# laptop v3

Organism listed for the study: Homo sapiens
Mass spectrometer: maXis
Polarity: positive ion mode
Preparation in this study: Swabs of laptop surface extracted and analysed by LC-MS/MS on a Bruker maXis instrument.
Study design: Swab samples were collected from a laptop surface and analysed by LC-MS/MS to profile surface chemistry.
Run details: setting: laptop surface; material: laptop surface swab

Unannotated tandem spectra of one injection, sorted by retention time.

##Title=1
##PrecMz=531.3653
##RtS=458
Peak m/z	int
531.3682	10000
529.3945	1499
529.3476	839
529.2468	688
517.3654	633
495.8474	646
487.3514	729
473.3490	743
391.3551	660
339.1747	729
305.1628	619
278.2635	715
277.2296	770
277.1362	660
252.1224	701
249.1121	715
180.7799	729
160.0537	784
154.0853	935
153.0897	619
123.0400	660
107.0861	605
$$$$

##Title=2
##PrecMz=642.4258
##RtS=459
Peak m/z	int
642.4259	10000
639.4561	740
638.4606	252
612.5240	252
478.7172	228
404.2536	232
389.2330	275
349.2554	248
347.2193	331
345.2134	378
343.2280	374
333.2013	240
331.1929	232
317.1713	1790
313.2773	260
305.1729	232
253.1349	224
219.1440	248
205.0512	232
179.0707	264
165.0894	216
95.0898	220
$$$$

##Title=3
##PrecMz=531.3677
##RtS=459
Peak m/z	int
531.3652	10000
529.4058	2257
529.3353	1138
475.8847	914
433.3371	914
393.3020	952
389.3369	1063
351.2046	1008
330.2376	877
313.1551	1026
278.1483	877
251.1218	1194
250.1163	914
233.0094	895
221.1266	1026
207.1294	1045
199.1095	877
187.9023	1250
187.0634	895
165.0485	989
149.0550	877
121.0851	1213
$$$$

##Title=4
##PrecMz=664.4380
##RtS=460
Peak m/z	int
664.4471	6321
662.5342	1215
662.4592	3711
661.4507	10000
661.3596	1083
660.4703	1133
595.3940	1314
547.3812	1396
465.2176	1083
453.3494	968
409.2608	1018
405.2274	1280
379.3224	1002
351.2140	1264
351.1802	1165
336.7630	968
277.1410	1248
268.1546	1477
267.1540	1002
261.1422	1165
223.0944	1067
211.0951	1314
$$$$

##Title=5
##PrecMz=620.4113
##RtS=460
Peak m/z	int
620.4119	10000
618.4406	1735
618.0721	314
617.4321	2573
522.0397	284
477.3723	353
416.2388	294
367.2053	323
365.3213	279
363.2122	402
361.2009	740
347.2182	417
336.1861	323
319.1893	269
313.2778	407
307.1528	299
278.2042	274
261.1493	274
233.1821	269
225.0765	304
221.0730	412
201.1656	348
$$$$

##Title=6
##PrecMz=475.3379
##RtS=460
Peak m/z	int
475.3393	10000
435.3144	1148
405.3171	1292
321.2397	1053
317.1613	1028
316.2023	909
289.1217	981
254.0687	957
249.1482	1028
239.2454	1316
237.1108	1364
235.1316	1244
222.0972	909
221.1174	933
219.0996	5576
208.1118	909
161.1728	981
159.0969	1244
158.9951	1244
133.1065	1292
91.0517	1339
51.0768	1005
$$$$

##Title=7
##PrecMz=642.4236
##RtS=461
Peak m/z	int
642.4249	7544
640.4528	2925
639.4523	4084
631.4220	908
625.4933	1008
575.3903	1008
559.4003	992
507.3701	1311
483.3539	1059
459.3509	908
439.4009	1193
436.3301	958
389.1938	1042
385.2359	1193
365.1351	1042
347.2273	2705
318.1707	2505
317.1730	10000
261.1107	1562
179.1058	1277
159.1190	891
123.1108	908
$$$$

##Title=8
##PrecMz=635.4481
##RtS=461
Peak m/z	int
635.4458	10000
633.4310	8208
632.4302	2407
615.4379	1530
599.4142	1735
598.3912	1660
597.3956	1045
519.3705	1138
517.4520	1157
449.3353	1026
377.1933	2837
363.2061	1157
351.1891	1008
349.1580	1100
343.2339	1138
329.2384	1063
305.1845	1008
239.1040	1063
236.1429	1045
213.1216	1399
175.1538	1045
132.0875	1138
$$$$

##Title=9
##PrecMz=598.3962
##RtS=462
Peak m/z	int
598.3997	10000
596.6049	283
596.4209	675
595.4218	827
541.2726	403
536.4121	476
533.3784	272
532.3807	277
531.3192	314
461.3267	277
449.3330	351
401.2363	267
339.1492	288
327.2261	330
299.1616	471
243.1766	283
226.9447	298
214.1503	272
166.0894	277
161.0970	277
93.9393	277
58.0322	267
$$$$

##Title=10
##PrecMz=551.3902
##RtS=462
Peak m/z	int
551.3920	10000
549.5714	633
549.3727	8438
534.3922	881
533.3997	757
528.4193	608
502.8683	732
478.3549	720
341.3039	1675
331.4012	608
265.1041	682
257.0693	720
252.1608	633
211.0936	1725
209.0772	1848
197.1190	707
184.8938	707
171.0983	682
166.9927	608
163.0792	595
139.0372	633
119.0888	682
$$$$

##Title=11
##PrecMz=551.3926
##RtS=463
Peak m/z	int
551.3914	10000
549.3769	3999
537.2056	497
516.2319	478
487.3674	488
341.3021	916
330.3709	497
285.2781	776
283.3323	448
268.1365	448
267.1276	746
267.1100	647
265.1540	448
211.0962	1154
210.0846	667
209.0781	935
167.1010	448
163.0719	517
155.0622	458
149.1156	547
139.0719	527
60.0507	537
$$$$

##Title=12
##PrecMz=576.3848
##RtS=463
Peak m/z	int
576.3861	10000
574.4166	792
574.3757	885
573.4120	1687
573.3740	1255
562.3725	244
507.3631	542
477.3533	274
417.9571	192
355.2743	247
347.1801	192
322.1687	244
321.1664	408
319.2285	312
319.1848	319
318.1754	223
317.1733	425
297.2012	302
235.1274	223
233.0734	244
210.1221	223
135.0800	357
$$$$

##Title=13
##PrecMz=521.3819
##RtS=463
Peak m/z	int
521.3797	10000
519.3748	1349
503.4358	459
502.3611	459
365.2723	478
313.2868	627
313.2666	459
281.1141	562
271.9941	440
265.1400	796
263.1233	552
261.1509	478
253.0304	450
249.1136	450
239.1273	637
239.0888	468
211.1216	478
209.1149	1385
201.0107	515
170.1272	440
123.1131	590
96.0910	609
$$$$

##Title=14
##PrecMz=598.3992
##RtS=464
Peak m/z	int
598.3994	10000
595.4340	2161
595.4000	1798
533.3850	1057
527.3817	1545
397.3147	804
397.2393	947
365.1240	789
363.2836	1151
347.1578	1262
345.2230	851
345.1993	1104
329.1035	820
301.1718	1057
273.1315	836
233.0791	1025
227.1219	804
188.0712	820
185.1322	1530
162.9069	820
161.1301	836
139.1196	947
$$$$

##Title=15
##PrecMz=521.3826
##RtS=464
Peak m/z	int
521.3823	10000
519.3670	3003
503.3666	399
482.9425	469
455.2355	505
330.9932	399
313.2690	522
293.1428	461
279.1176	390
265.1384	753
263.1235	434
226.1791	452
211.0890	407
209.1161	1532
205.0285	478
201.0870	434
187.0746	407
184.8943	522
161.1075	629
134.1112	407
117.9569	416
109.0834	620
$$$$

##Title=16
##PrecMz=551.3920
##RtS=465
Peak m/z	int
551.3926	10000
549.3792	6055
548.8926	1076
548.3815	1390
533.3486	1211
505.3780	1054
449.2772	1166
448.7378	1121
430.3000	1211
382.1199	1121
378.9701	1144
333.2009	1054
317.2115	1099
315.1960	1076
271.1436	1592
256.0508	1121
222.1509	1144
211.0916	1256
197.1093	1323
147.1129	1099
97.0270	1144
$$$$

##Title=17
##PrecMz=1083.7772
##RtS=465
Peak m/z	int
1083.7794	10000
1081.6655	358
606.3994	366
603.4256	458
590.4098	345
589.4046	388
588.3813	231
587.4128	284
573.4474	257
519.3687	314
501.3264	240
487.3135	262
381.0866	257
375.7446	227
335.1703	240
323.1571	227
301.1689	314
277.0285	235
249.1433	358
153.0976	227
151.0744	240
105.0691	227
$$$$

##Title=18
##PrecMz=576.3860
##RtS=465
Peak m/z	int
576.3876	10000
574.4059	2771
573.4024	2310
568.4489	469
518.0457	563
517.3806	629
515.3382	563
459.3177	901
323.2858	460
321.1626	807
319.1905	770
319.1518	1061
317.2127	469
317.1745	1877
317.0627	479
269.1944	535
263.0086	488
257.1497	1118
247.1314	535
207.1008	488
181.0480	488
149.0937	469
$$$$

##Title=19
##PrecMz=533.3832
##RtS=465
Peak m/z	int
533.3803	10000
531.3760	2454
518.4124	842
469.3657	952
468.7757	934
361.2605	1227
339.2799	879
305.1696	970
304.3607	861
280.1517	824
279.1357	806
278.1434	806
277.1414	1044
275.1299	1007
221.1095	1941
211.0890	970
195.0979	824
173.1127	842
169.1096	806
153.1369	934
151.1453	842
105.0711	861
$$$$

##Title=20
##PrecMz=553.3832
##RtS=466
Peak m/z	int
553.3822	10000
551.6235	84
551.3935	418
551.3441	71
550.7452	55
550.6240	63
550.3810	168
549.3351	55
546.7407	72
545.4133	53
544.4617	58
487.3368	54
483.3488	68
468.9780	61
391.3162	57
373.1972	57
348.3150	64
308.1608	62
299.1586	59
231.1222	57
142.8501	55
123.1132	54
$$$$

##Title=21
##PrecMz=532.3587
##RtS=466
Peak m/z	int
532.3596	10000
529.4031	344
529.3531	272
516.3199	308
491.3591	276
466.3548	236
421.3506	204
420.4164	204
396.9939	204
319.1516	232
306.1638	224
300.0225	200
278.1487	308
277.1471	495
221.1181	200
219.1705	224
219.0998	220
195.1312	216
195.1007	312
181.0907	200
180.0219	232
177.1096	212
$$$$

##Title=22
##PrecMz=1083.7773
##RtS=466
Peak m/z	int
1083.7795	10000
1081.7125	479
1079.7487	376
1079.6797	335
1010.6204	294
621.4197	304
605.4088	438
590.4052	448
589.3997	1005
575.3901	392
573.3629	345
491.3867	325
409.3109	325
373.2740	273
333.1658	521
302.1514	356
301.1015	289
264.9373	284
233.0853	309
216.8656	278
215.0743	294
120.9670	299
$$$$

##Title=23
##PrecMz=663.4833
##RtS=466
Peak m/z	int
663.4751	10000
661.4667	8701
660.4572	1281
659.4587	1281
409.2339	1036
408.2311	1318
407.2787	1562
407.2395	1093
407.1999	1093
405.2218	1111
365.1335	1600
353.2174	1262
323.9940	1074
323.1856	1111
267.1340	1036
261.1569	1055
253.1444	1093
239.0878	1582
211.0931	1562
195.0981	1036
185.0701	1074
97.1054	1262
$$$$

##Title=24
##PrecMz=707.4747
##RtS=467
Peak m/z	int
707.4716	10000
705.4788	5508
704.5107	2666
704.4946	1592
703.4766	1592
643.4268	1548
636.4312	1398
531.3961	2021
523.3701	1871
465.3505	1355
449.2205	1548
429.2570	1462
421.2243	1440
375.2170	1892
365.1434	2473
361.2281	1613
320.2004	1462
283.1203	1484
197.0749	1420
145.1025	1807
135.1245	1484
116.0490	1440
$$$$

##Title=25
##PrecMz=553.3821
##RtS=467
Peak m/z	int
553.3826	10000
551.6194	90
551.3840	510
551.3331	97
551.3191	97
551.0576	103
550.3849	173
533.8957	87
489.3314	128
482.1808	81
477.3766	84
380.2823	92
279.2861	95
273.1622	89
273.1195	97
251.1481	79
217.0876	90
210.1273	90
177.1153	78
169.0832	98
161.0969	79
95.0856	89
$$$$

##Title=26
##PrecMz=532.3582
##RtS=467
Peak m/z	int
532.3595	10000
530.3594	1155
529.3848	568
524.0811	549
498.8096	568
495.3034	720
468.4083	464
379.3406	578
375.2117	493
373.4189	474
362.0595	521
347.2052	568
330.2076	530
321.0754	521
279.1561	1051
277.1420	1202
273.1017	511
251.1272	729
173.1776	511
167.0364	464
160.0311	483
63.0820	530
$$$$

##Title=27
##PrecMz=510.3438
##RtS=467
Peak m/z	int
510.3457	10000
508.5069	255
508.3800	552
508.0227	309
507.3581	612
507.2835	260
494.2988	255
470.3642	276
468.3592	623
467.3503	1841
463.2453	330
443.3105	471
439.3462	271
378.8179	255
367.9824	309
249.2609	260
200.1147	292
184.8964	282
180.1121	260
136.9884	282
133.0857	276
91.0553	244
$$$$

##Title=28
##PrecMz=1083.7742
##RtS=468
Peak m/z	int
1083.7728	10000
1081.7766	800
1081.7086	861
1080.7815	597
1080.7261	759
1080.6790	617
633.4202	587
616.4216	617
615.4186	1427
591.4076	698
590.4098	668
533.3901	627
490.3398	718
489.3473	881
467.2599	881
333.1964	891
317.1676	587
314.7715	668
253.1342	607
237.1092	901
226.9492	729
189.0182	577
$$$$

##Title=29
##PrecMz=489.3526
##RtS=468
Peak m/z	int
489.3472	1611
234.1178	1348
233.1133	10000
$$$$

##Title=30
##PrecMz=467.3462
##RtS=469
Peak m/z	int
467.3456	10000
465.3550	2361
448.3424	902
402.2816	902
399.3436	1061
378.2820	981
336.2277	902
313.2018	1061
311.8660	1724
309.2168	1114
289.8811	1220
279.1584	1141
269.1530	1379
261.7920	1035
258.2361	1035
245.9179	1008
197.9815	1061
159.0557	1565
158.9704	955
153.9932	1008
144.9529	1008
109.1012	1061
$$$$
